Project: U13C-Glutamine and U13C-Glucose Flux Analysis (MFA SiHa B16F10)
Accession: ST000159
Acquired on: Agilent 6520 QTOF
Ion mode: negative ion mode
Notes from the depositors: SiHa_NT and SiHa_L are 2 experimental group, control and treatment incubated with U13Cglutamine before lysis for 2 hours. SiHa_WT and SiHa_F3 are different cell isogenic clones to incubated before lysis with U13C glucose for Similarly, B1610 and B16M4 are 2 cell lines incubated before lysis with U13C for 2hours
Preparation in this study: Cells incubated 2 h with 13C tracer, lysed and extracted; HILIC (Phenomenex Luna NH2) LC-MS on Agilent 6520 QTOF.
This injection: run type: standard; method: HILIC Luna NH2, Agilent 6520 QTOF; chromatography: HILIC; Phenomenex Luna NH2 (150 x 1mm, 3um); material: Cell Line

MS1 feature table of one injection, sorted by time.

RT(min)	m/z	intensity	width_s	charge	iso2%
27.55	133.005	9.5e2	23	-	-
27.55	533.324	9.4e2	16	-	-
27.56	235.116	1.3e3	32	-	-
27.56	550.770	9.6e2	37	-	-
27.56	314.990	9.5e2	14	-	-
27.58	287.105	1.9e3	7	-	-
27.58	417.265	1.7e3	15	-	-
27.58	256.964	1.3e3	43	-	-
27.58	270.942	1.1e3	20	-	-
27.58	389.223	1.0e3	6	-	-
27.58	521.315	9.4e2	29	-	-
27.60	519.114	2.3e3	31	-	-
27.60	234.084	1.1e3	67	-	-
27.60	551.324	1.0e3	9	-	-
27.63	479.269	1.0e3	7	-	-
27.63	349.087	9.8e2	9	-	-
27.65	202.059	1.6e3	93	-	-
27.65	430.252	1.3e3	110	-	-
27.65	507.296	1.2e3	28	-	-
27.66	489.300	2.1e3	66	-	-
27.66	311.119	1.8e3	32	-	-
27.66	277.125	1.7e3	10	-	-
27.66	347.097	1.2e3	12	-	-
27.66	608.374	1.1e3	13	-	-
27.66	495.293	9.8e2	38	-	-
27.66	521.304	9.6e2	17	-	-
27.66	343.209	9.4e2	21	-	-
27.68	603.070	1.8e3	32	1	-
27.68	361.123	1.5e3	8	-	-
27.68	380.981	1.3e3	4	-	-
27.68	276.103	9.6e2	16	-	-
27.70	446.260	1.4e3	13	-	-
27.70	480.191	1.2e3	9	-	-
27.70	417.252	1.2e3	7	-	-
27.71	360.126	1.9e3	11	-	-
27.71	546.113	1.2e3	30	-	-
27.71	659.367	1.1e3	46	-	-
27.71	250.081	1.1e3	18	-	-
27.71	505.291	1.0e3	7	-	-
27.71	735.370	9.8e2	12	1	-
27.73	468.166	2.3e3	22	-	-
27.73	247.047	1.7e3	6	-	-
27.73	348.153	1.1e3	14	-	-
27.73	427.143	1.1e3	15	-	-
27.73	503.300	1.1e3	23	-	-
27.73	319.149	1.0e3	14	-	-
27.75	462.274	1.1e3	16	-	-
27.75	313.998	1.0e3	8	-	-
27.76	635.208	1.2e3	17	-	-
27.76	259.922	9.6e2	14	-	-
27.78	563.203	1.5e3	24	-	-
27.78	460.292	1.0e3	20	-	-
27.78	176.901	9.6e2	4	-	-
27.78	286.050	9.4e2	8	-	-
27.80	601.244	1.4e3	19	1	-
27.80	257.934	1.0e3	8	-	-
27.81	304.174	1.9e3	51	-	-
27.81	474.285	1.5e3	46	-	-
27.83	487.290	1.1e3	13	-	-
27.83	494.966	9.8e2	27	-	-
27.83	133.001	9.3e2	15	-	-
27.85	320.166	1.1e3	24	-	-
27.86	247.051	2.0e3	7	-	-
27.86	446.265	1.2e3	9	-	-
27.86	293.178	1.1e3	9	-	-
27.88	420.237	1.1e3	8	-	-
27.88	171.141	1.0e3	27	-	-
27.90	277.126	1.9e3	45	-	-
27.90	433.275	1.4e3	8	-	-
27.90	210.935	1.3e3	38	-	-
27.90	350.113	1.0e3	41	-	-
27.90	564.334	9.3e2	20	-	-
27.91	261.131	2.0e3	27	-	-
27.91	272.888	1.9e3	30	-	-
27.91	288.915	1.5e3	34	-	-
27.91	413.826	9.4e2	16	-	-
27.91	389.222	9.2e2	13	-	-
27.91	571.303	9.2e2	11	-	-
27.93	420.230	1.2e3	15	-	-
27.93	176.899	1.2e3	7	-	-
27.93	270.942	1.1e3	13	-	-
27.93	438.964	1.0e3	5	-	-
27.95	214.918	2.2e3	32	-	-
27.95	263.107	2.0e3	46	-	-
27.95	235.183	1.9e3	98	-	-
27.95	448.264	1.8e3	62	-	-
27.95	418.251	1.5e3	28	-	-
27.95	463.271	1.2e3	10	-	-
27.95	660.207	9.5e2	26	-	-
27.96	295.161	1.6e3	13	-	-
27.96	305.214	1.3e3	25	-	-
27.96	643.364	1.2e3	13	-	-
27.96	364.892	1.2e3	42	-	-
27.96	701.384	1.1e3	58	-	-
27.98	514.950	1.7e3	109	-	-
28.00	459.301	1.4e3	34	-	-
28.00	249.038	1.4e3	20	-	-
28.00	273.012	1.2e3	20	-	-
28.00	431.230	1.1e3	7	-	-
28.00	476.287	9.5e2	7	-	-
28.01	318.893	1.3e3	26	-	-
28.01	449.280	1.2e3	12	-	-
28.01	420.237	1.2e3	10	-	-
28.03	205.162	1.8e3	22	-	-
28.03	433.141	1.3e3	31	-	-
28.03	313.995	1.1e3	16	-	-
28.03	116.965	9.3e2	20	-	-
28.05	447.271	1.4e3	26	-	-
28.05	578.817	9.6e2	20	-	-
28.06	437.973	1.4e3	75	-	-
28.06	116.934	1.2e3	17	-	-
28.06	176.901	1.2e3	12	-	-
28.08	195.911	1.2e3	25	-	-
28.08	494.959	1.2e3	28	-	-
28.08	286.053	9.8e2	23	-	-
28.08	232.067	9.4e2	16	-	-
28.10	311.907	2.1e3	20	-	-
28.10	220.068	1.3e3	21	-	-
28.10	319.147	9.4e2	48	-	-
28.11	196.908	1.6e3	22	-	-
28.11	210.941	1.3e3	12	-	-
28.11	660.199	1.2e3	12	-	-
28.11	430.972	1.1e3	16	-	-
28.11	553.203	9.4e2	5	-	-
28.13	288.916	1.7e3	20	-	-
28.13	490.298	1.1e3	22	-	-
28.13	235.113	1.0e3	5	-	-
28.13	552.818	1.0e3	17	-	-
28.13	157.126	9.7e2	29	-	-
28.13	306.155	9.5e2	20	-	-
28.15	257.930	1.1e3	55	-	-
28.15	340.987	9.2e2	32	-	-
28.16	489.296	1.7e3	13	-	-
28.16	515.156	1.7e3	28	1	-
28.16	461.287	1.6e3	20	-	-
28.16	433.277	1.5e3	16	-	-
28.16	462.275	1.0e3	13	-	-
28.16	477.288	1.0e3	10	-	-
28.18	267.152	1.7e3	26	-	-
28.18	461.292	1.6e3	7	-	-
28.18	418.244	1.3e3	16	-	-
28.18	353.143	1.2e3	19	-	-
28.18	407.260	1.1e3	8	-	-
28.18	404.990	1.0e3	24	-	-
28.18	503.296	9.9e2	17	-	-
28.18	601.328	9.3e2	11	-	-
28.20	407.256	1.2e3	15	-	-
28.20	394.980	1.1e3	6	-	-
28.21	539.150	1.6e3	58	-	-
28.21	517.147	1.1e3	18	-	-
28.21	438.969	9.8e2	15	-	-
28.23	404.230	1.6e3	6	-	-
28.23	116.930	1.2e3	20	-	-
28.23	416.875	1.1e3	44	-	-
28.23	366.161	1.1e3	7	-	-
28.23	490.292	9.8e2	22	-	-
28.23	445.232	9.6e2	8	-	-
28.25	425.367	2.3e3	24	-	-
28.25	465.149	2.1e3	9	-	-
28.25	272.886	1.5e3	39	-	-
28.25	594.779	9.9e2	60	-	-
28.26	446.261	1.2e3	20	-	-
28.26	290.065	1.2e3	15	-	-
28.26	143.112	9.4e2	28	-	-
28.28	306.148	9.4e2	15	-	-
28.30	469.239	1.7e3	8	-	-
28.30	267.153	1.3e3	19	-	-
28.30	276.106	1.2e3	29	-	-
28.30	297.156	1.1e3	32	-	-
28.30	199.175	1.0e3	43	-	-
28.31	420.232	1.1e3	27	-	-
28.31	364.893	9.7e2	50	-	-
28.33	311.904	1.6e3	56	-	-
28.33	202.055	1.5e3	11	-	-
28.33	353.860	1.1e3	17	-	-
28.33	313.993	1.1e3	13	-	-
28.33	415.876	1.0e3	65	-	-
28.33	345.090	1.0e3	7	-	-
28.35	354.857	1.6e3	36	-	-
28.35	404.234	1.4e3	30	-	-
28.35	353.136	1.2e3	10	-	-
28.35	290.061	1.1e3	7	-	-
28.35	541.162	1.1e3	24	-	-
28.35	330.291	9.5e2	12	-	-
28.36	209.073	1.9e3	95	-	-
28.36	519.328	1.2e3	15	-	-
28.36	483.306	1.0e3	13	-	-
28.36	358.001	9.8e2	17	-	-
28.36	335.154	9.3e2	22	-	-
28.38	261.129	1.8e3	148	-	-
28.38	280.987	1.2e3	41	-	-
28.38	273.011	9.6e2	34	-	-
28.40	439.381	1.7e3	28	1	-
28.40	235.113	1.1e3	16	-	-
28.43	277.121	1.6e3	9	-	-
28.43	369.240	1.5e3	7	-	-
28.43	272.105	1.5e3	33	-	-
28.43	613.348	1.3e3	27	-	-
28.43	457.834	1.2e3	182	-	-
28.43	195.908	1.2e3	30	-	-
28.43	554.199	1.0e3	44	-	-
28.45	536.808	1.3e3	120	-	-
28.45	446.254	1.3e3	14	-	-
28.45	268.089	1.1e3	44	-	-
28.45	345.084	9.8e2	11	-	-
28.45	476.287	9.7e2	11	-	-
28.46	447.265	1.2e3	16	-	-
28.46	157.125	1.0e3	7	-	-
28.46	643.370	9.5e2	13	-	-
28.48	325.029	1.8e3	61	-	-
28.48	433.270	1.2e3	40	-	-
28.48	138.938	1.1e3	48	-	-
28.48	443.132	1.0e3	27	-	-
28.48	290.066	1.0e3	9	-	-
28.48	547.189	9.5e2	17	-	-
28.50	202.059	1.5e3	10	-	-
28.50	521.322	1.1e3	39	-	-
28.50	233.052	1.1e3	13	-	-
28.50	448.988	9.8e2	36	-	-
28.51	293.179	1.4e3	10	-	-
28.51	257.927	1.4e3	21	-	-
28.51	404.227	1.2e3	9	-	-
28.51	494.961	1.1e3	7	-	-
28.51	304.168	1.1e3	10	-	-
28.51	719.184	1.1e3	30	-	-
28.51	438.964	1.1e3	24	-	-
28.53	263.103	1.9e3	5	-	-
28.53	418.248	1.1e3	28	-	-
28.56	234.924	2.0e3	11	-	-
28.56	353.138	1.3e3	12	-	-
28.56	155.065	9.4e2	8	-	-
28.58	431.234	1.3e3	103	-	-
28.60	286.107	1.2e3	7	-	-
28.60	418.241	1.1e3	19	-	-
28.61	369.244	1.9e3	37	-	-
28.61	466.133	1.0e3	9	-	-
28.63	445.230	1.4e3	38	-	-
28.63	304.173	1.1e3	11	-	-
28.63	259.925	1.1e3	45	-	-
28.65	368.247	1.3e3	19	-	-
28.66	541.323	1.7e3	37	-	-
28.66	553.196	1.7e3	14	-	-
28.66	627.361	1.6e3	32	-	-
28.66	491.300	1.1e3	16	-	-
28.68	313.256	1.7e3	41	-	-
28.68	413.877	1.0e3	25	-	-
28.68	356.007	9.4e2	29	-	-
28.70	377.275	2.1e3	52	-	-
28.70	434.972	1.9e3	16	-	-
28.70	411.246	1.6e3	40	-	-
28.70	368.363	1.3e3	28	-	-
28.70	235.113	1.2e3	24	-	-
28.70	448.986	1.0e3	6	-	-
28.70	350.113	1.0e3	7	-	-
28.71	673.252	1.1e3	17	-	-
28.73	212.081	1.1e3	35	-	-
28.73	662.222	1.1e3	23	-	-
28.73	477.286	1.1e3	42	-	-
28.75	469.237	1.4e3	17	-	-
28.75	345.088	9.3e2	7	-	-
28.76	265.007	2.3e3	165	-	-
28.76	293.177	1.2e3	44	-	-
28.76	335.149	9.7e2	8	-	-
28.78	257.926	9.6e2	8	-	-
28.78	254.025	9.4e2	48	-	-
28.80	638.212	1.9e3	30	-	-
28.80	276.106	1.2e3	19	-	-
28.81	116.931	1.2e3	41	-	-
28.81	415.877	1.1e3	95	-	-
28.81	737.181	1.0e3	35	-	-
28.81	116.963	1.0e3	104	-	-
28.83	313.252	1.5e3	19	-	-
28.83	411.242	1.4e3	12	-	-
28.83	176.901	1.2e3	31	-	-
28.83	225.079	1.2e3	27	-	-
28.85	345.014	2.0e3	90	-	-
28.85	377.189	1.6e3	141	-	-
28.85	489.295	1.5e3	64	-	-
28.85	270.943	1.3e3	117	-	-
28.85	199.173	1.2e3	16	-	-
28.85	420.229	1.0e3	53	-	-
28.85	434.249	9.8e2	44	-	-
28.86	407.265	1.8e3	33	-	-
28.86	286.103	1.4e3	19	-	-
28.86	220.067	1.3e3	45	-	-
28.86	157.124	1.3e3	87	-	-
28.86	345.080	1.1e3	24	-	-
28.86	438.966	1.0e3	16	-	-
28.86	467.282	9.6e2	6	-	-
28.88	284.269	1.3e3	30	-	-
28.88	555.337	1.2e3	23	-	-
28.88	155.062	1.2e3	49	-	-
28.88	306.151	9.5e2	14	-	-
28.88	483.304	9.2e2	50	-	-
28.90	461.279	1.4e3	11	-	-
28.90	430.974	1.0e3	69	-	-
28.90	607.379	9.7e2	22	-	-
28.90	217.102	9.6e2	20	-	-
28.91	552.821	1.3e3	104	-	-
28.91	461.285	1.3e3	19	-	-
28.91	280.985	1.2e3	45	-	-
28.91	320.163	1.2e3	83	-	-
28.91	348.154	1.1e3	15	-	-
28.91	297.155	1.1e3	13	-	-
28.91	375.200	9.9e2	10	-	-
28.91	339.036	9.6e2	24	-	-
28.93	137.938	1.6e3	50	-	-
28.93	196.906	1.4e3	58	-	-
28.93	176.896	1.4e3	15	-	-
28.93	448.261	1.3e3	68	-	-
28.93	171.140	1.1e3	58	-	-
28.93	319.144	9.8e2	16	-	-
28.93	168.966	9.3e2	6	-	-
28.95	439.115	1.7e3	64	-	-
28.95	233.049	1.3e3	23	-	-
28.95	273.013	1.1e3	6	-	-
28.95	394.976	1.0e3	33	-	-
28.95	353.858	9.8e2	39	-	-
28.95	249.092	9.6e2	11	-	-
28.95	433.263	9.5e2	32	-	-
28.95	351.102	9.4e2	20	-	-
28.96	473.847	2.3e3	174	-	-
28.96	406.162	2.1e3	56	-	-
28.96	257.928	1.2e3	20	-	-
28.96	404.228	1.0e3	30	-	-
28.98	325.028	2.2e3	19	1	47
28.98	209.070	1.9e3	87	-	-
28.98	467.412	1.8e3	37	1	-
28.98	202.056	1.7e3	63	-	-
28.98	494.952	1.5e3	51	-	-
28.98	418.241	1.2e3	14	-	-
28.98	578.818	1.0e3	45	-	-
28.98	407.163	9.9e2	15	-	-
28.98	368.988	9.3e2	8	-	-
29.00	267.149	1.5e3	45	-	-
29.00	719.211	1.4e3	41	-	-
29.00	250.076	1.0e3	25	-	-
29.00	356.000	9.5e2	9	-	-
29.01	448.989	1.4e3	55	-	-
29.01	227.204	9.6e2	75	-	-
29.03	641.374	1.2e3	41	-	-
29.03	120.036	1.1e3	62	-	-
29.03	446.256	9.6e2	14	-	-
29.05	607.376	1.0e3	52	-	-
29.08	276.102	1.2e3	36	-	-
29.08	294.104	1.0e3	49	-	-
29.10	318.891	1.3e3	67	-	-
29.10	437.974	1.1e3	29	-	-
29.10	435.975	1.1e3	86	-	-
29.13	225.069	1.1e3	9	-	-
29.15	441.136	1.7e3	31	-	-
29.16	210.934	2.1e3	62	-	-
29.16	312.903	1.4e3	19	-	-
29.16	234.081	1.2e3	46	-	-
29.18	291.102	2.3e3	99	-	-
29.18	234.927	2.1e3	25	-	-
29.18	196.999	1.8e3	10	-	-
29.18	380.977	1.6e3	133	-	-
29.18	353.142	1.5e3	10	-	-
29.18	272.885	1.2e3	23	-	-
29.18	518.851	1.1e3	69	-	-
29.18	394.971	1.1e3	12	-	-
29.18	176.896	1.1e3	13	-	-
29.18	213.188	9.4e2	93	-	-
29.20	196.997	2.1e3	39	-	-
29.20	195.909	1.3e3	55	-	-
29.20	286.050	1.0e3	13	-	-
29.20	143.110	9.3e2	55	-	-
29.20	262.078	9.3e2	33	-	-
29.21	361.191	2.0e3	28	-	-
29.21	249.037	1.8e3	75	-	-
29.21	304.169	1.2e3	39	-	-
29.21	235.114	1.0e3	8	-	-
29.23	295.161	2.3e3	80	-	-
29.23	673.254	1.2e3	40	-	-
29.25	491.297	1.1e3	13	-	-
29.25	431.230	9.6e2	13	-	-
29.25	594.778	9.5e2	36	-	-
29.25	360.936	9.2e2	30	-	-
29.26	267.147	1.6e3	11	-	-
29.26	297.032	1.2e3	40	-	-
29.26	446.250	1.1e3	18	-	-
29.28	473.289	1.4e3	61	-	-
29.28	318.892	1.1e3	10	-	-
29.30	410.240	1.1e3	10	-	-
29.30	313.246	9.7e2	10	-	-
29.31	233.047	1.2e3	18	-	-
29.31	220.065	1.1e3	8	-	-
29.33	349.077	9.9e2	18	-	-
29.36	335.147	9.4e2	11	-	-
29.38	481.427	1.9e3	38	-	-
29.38	233.929	1.8e3	11	-	-
29.38	407.265	1.1e3	8	-	-
29.40	395.391	2.2e3	40	1	-
29.40	475.292	1.0e3	27	-	-
29.40	212.082	1.0e3	9	-	-
29.40	280.985	9.7e2	48	-	-
29.41	267.150	1.3e3	19	-	-
29.41	404.224	9.9e2	16	-	-
29.41	318.889	9.6e2	9	-	-
